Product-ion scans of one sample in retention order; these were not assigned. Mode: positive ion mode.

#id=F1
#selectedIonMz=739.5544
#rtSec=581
# m/z,intensità
736.5677,999
737.0704,863
737.5714,495
739.5481,243
735.9933,93
736.4977,76
117.0906,56
173.1519,54
736.9928,53

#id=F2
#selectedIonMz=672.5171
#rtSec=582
# m/z,intensità
672.5109,999
283.2621,324
173.1562,231
669.9573,196
670.5179,145
626.9740,141
175.1359,134
429.2880,121
139.1120,114
281.2471,114
635.9965,114
670.7838,110
284.2648,107
609.9497,107
670.4672,103
256.2513,96
663.8709,96
669.4745,96

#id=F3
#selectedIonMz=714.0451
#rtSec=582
# m/z,intensità
714.0380,999
173.1523,531
231.1950,198
298.7394,192
269.7184,190
115.1113,187
117.0902,158
327.7606,128
233.1725,105
289.2366,99
356.7815,98
385.8007,84
175.1321,81
328.2599,75
270.2202,68
232.1980,60
272.1980,57
347.2764,54

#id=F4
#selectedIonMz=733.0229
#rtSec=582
# m/z,intensità
733.0133,999
729.0098,287
729.5096,222
173.1521,113
730.0106,77
117.0916,59
115.1105,58
714.0334,37
728.5218,36
174.1564,31
233.1758,27
724.9993,24
725.9940,23
175.1324,23
231.1956,23
724.4926,21
730.5594,21
115.0721,20

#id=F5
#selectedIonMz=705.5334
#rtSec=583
# m/z,intensità
173.1520,999
231.1937,878
702.8547,657
702.5207,631
702.1750,581
117.0911,522
703.8360,444
233.1728,345
703.1840,332
291.2132,256
705.5366,253
289.2333,246
365.1356,246
407.2965,210
703.5175,204
115.1108,197
175.1297,194
174.1557,168

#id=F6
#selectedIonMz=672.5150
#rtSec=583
# m/z,intensità
672.5106,999
669.9721,159
298.7428,126
670.4946,126
669.4701,116
283.2650,101
670.9530,101
233.1785,98
269.7150,92
502.3942,92
309.2813,89
280.1803,86
648.6419,86
289.2343,83
327.7585,83
341.2681,83
457.0244,80
328.2487,77

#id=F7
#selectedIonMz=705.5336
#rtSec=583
# m/z,intensità
173.1531,999
702.5193,359
231.1941,332
117.0894,312
115.1104,300
289.2371,272
702.8504,243
702.1839,240
233.1746,235
175.1315,218
365.1382,194
703.1901,158
291.2139,146
703.5235,106
407.2993,103
697.1719,99
703.9930,89
703.8347,88

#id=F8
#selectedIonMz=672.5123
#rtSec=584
# m/z,intensità
672.5039,999
173.1517,213
283.2631,213
669.4686,174
328.2606,166
233.1695,130
269.7248,115
310.9001,107
663.7575,107
663.7985,107
626.9669,103
661.4647,103
115.1131,99
279.7146,99
366.2814,99
663.4604,95
669.1467,95
289.2355,91

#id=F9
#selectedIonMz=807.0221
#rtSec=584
# m/z,intensità
727.5056,999
728.0075,821
725.0285,358
725.5325,332
728.5095,275
723.0511,135
726.0240,120
722.5703,117
729.0169,102
723.5584,82
115.1108,80
804.0960,71
726.5321,65
804.4915,54
804.5953,54
729.5118,52
724.3760,49
173.1507,47

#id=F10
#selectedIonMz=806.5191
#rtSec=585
# m/z,intensità
727.5065,999
728.0067,604
725.0308,427
728.5102,345
725.5343,323
723.0516,251
722.5504,158
173.1521,155
115.1119,149
729.0119,108
726.0364,100
803.9969,99
804.0753,91
723.5554,88
804.5850,88
726.5360,80
714.5591,64
724.0485,61

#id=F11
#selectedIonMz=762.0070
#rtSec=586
# m/z,intensità
727.5087,999
728.0058,477
728.5107,396
759.5558,333
762.0036,252
759.5986,204
759.0676,185
729.0161,181
173.1552,155
742.9879,155
253.2152,148
281.2450,148
758.5664,148
741.9908,144
729.5208,137
365.1299,107
728.8895,96
367.2871,89

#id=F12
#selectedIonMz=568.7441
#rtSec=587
# m/z,intensità
567.0869,999
566.7516,865
568.7400,844
561.7437,427
561.0779,372
561.4084,330
173.1535,283
272.1948,273
117.0884,239
563.0626,220
563.3894,191
214.1531,176
559.7646,160
231.1951,157
243.1739,157
185.1331,147
429.2778,144
233.1718,136

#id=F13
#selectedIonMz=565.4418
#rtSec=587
# m/z,intensità
559.7629,999
565.4363,956
561.0775,913
173.1523,834
561.7489,776
561.4116,683
562.7328,518
214.1503,503
233.1736,496
243.1738,474
298.7426,460
559.4306,453
560.0936,431
289.2493,402
563.3846,402
231.1945,388
241.2012,367
117.0912,352

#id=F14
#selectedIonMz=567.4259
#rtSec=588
# m/z,intensità
561.0768,999
561.4120,898
567.4254,852
214.1536,645
173.1531,619
561.7448,556
559.7538,514
117.0922,463
233.1716,459
272.1926,404
562.7350,375
359.2604,354
243.1773,341
330.2389,333
565.4368,320
559.4235,299
563.0602,295
563.3837,282

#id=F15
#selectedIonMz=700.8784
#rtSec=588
# m/z,intensità
698.9961,999
698.4954,714
175.1328,687
233.1723,624
117.0896,571
695.5228,571
697.1874,517
173.1532,508
694.8646,500
679.4534,482
697.5187,437
465.3418,419
115.1108,384
695.8472,375
289.2415,330
695.1891,330
696.8424,294
313.2040,277

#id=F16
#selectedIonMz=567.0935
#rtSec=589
# m/z,intensità
567.0893,999
561.4130,924
561.0782,534
565.1012,449
561.7456,422
173.1519,395
559.7562,342
562.7263,340
559.4240,330
565.4362,310
117.0895,290
562.0765,290
269.7194,287
301.2178,242
233.1739,240
243.1749,235
563.3922,222
231.1954,205

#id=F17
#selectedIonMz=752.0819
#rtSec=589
# m/z,intensità
752.0739,999
750.5750,428
173.1542,156
233.1725,150
175.1318,128
743.0633,118
371.2387,102
750.0744,96
214.1552,89
583.8887,86
275.2175,80
750.2289,80
360.8607,77
226.9510,73
360.2793,73
749.9059,73
174.1611,70
269.7239,70

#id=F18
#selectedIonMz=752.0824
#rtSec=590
# m/z,intensità
752.0734,999
173.1519,192
117.0877,166
231.1913,150
115.1098,105
175.1306,95
749.5673,92
750.5229,89
750.5693,89
748.5541,84
336.7658,74
570.0673,68
743.5593,68
735.4683,63
743.6053,63
749.0390,63
115.0758,60
366.2055,60

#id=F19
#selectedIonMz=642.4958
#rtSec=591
# m/z,intensità
637.1450,999
637.4819,751
640.9485,538
638.4659,487
173.1532,419
639.1411,384
117.0891,367
639.4680,350
231.1964,342
640.4390,342
233.1734,325
115.1112,299
636.8127,299
356.7783,290
174.1584,282
640.4717,256
347.2813,248
385.3040,248

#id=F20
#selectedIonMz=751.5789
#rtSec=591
# m/z,intensità
751.5729,999
115.1098,124
173.1533,100
117.0902,98
298.7386,55
241.2165,52
174.1563,51
97.1022,49
175.1290,45
226.9524,43
714.0167,43
108.0853,40
743.5618,40
235.1061,39
301.2104,39
417.9978,39
234.1833,38
269.7108,38

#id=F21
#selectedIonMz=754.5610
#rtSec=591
# m/z,intensità
751.5743,999
752.0738,703
752.5767,519
115.1123,202
231.1943,113
173.1524,105
157.1201,95
117.0911,88
751.9123,75
176.1344,73
727.5293,69
226.9473,67
751.6692,63
99.0811,61
679.8610,53
750.7297,50
129.9855,48
659.5795,48

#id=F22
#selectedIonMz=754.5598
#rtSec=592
# m/z,intensità
752.0743,999
751.5753,979
754.5546,879
752.5742,642
173.1543,144
117.0881,91
115.1106,86
231.1905,81
743.5526,64
744.0468,53
750.5591,48

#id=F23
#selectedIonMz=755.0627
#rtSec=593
# m/z,intensità
751.5702,999
752.0760,950
752.5787,868
755.0519,490
753.0748,290
173.1526,254
115.1097,175
231.1942,131
117.0908,103
233.1785,90
241.2163,90
744.5594,82
269.7245,69
371.2373,69
743.5585,69
744.0492,69
298.7482,67
357.2815,67

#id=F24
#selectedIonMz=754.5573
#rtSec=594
# m/z,intensità
752.0731,999
751.5688,790
752.5757,569
754.5512,548
117.0910,147
173.1526,124
233.1741,116
743.0519,100
231.1920,52
751.0639,52
724.4938,47
298.7482,42
327.7673,42
751.3125,41

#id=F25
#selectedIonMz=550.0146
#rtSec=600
# m/z,intensità
526.9909,999
538.4984,848
529.4929,286
527.4929,239
527.9948,234
539.0002,182
539.5011,171
95.0114,160
115.9592,146
537.0057,127
133.9676,118
249.0054,118
525.9848,110
526.4957,94
530.0074,83
496.3653,74
454.9335,72
510.5105,72

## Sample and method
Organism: Homo sapiens
MS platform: maXis
Preparation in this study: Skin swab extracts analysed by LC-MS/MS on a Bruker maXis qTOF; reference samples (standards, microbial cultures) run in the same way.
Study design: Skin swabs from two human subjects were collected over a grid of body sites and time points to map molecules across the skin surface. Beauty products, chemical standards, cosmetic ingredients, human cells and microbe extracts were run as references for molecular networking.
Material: skin swab
Data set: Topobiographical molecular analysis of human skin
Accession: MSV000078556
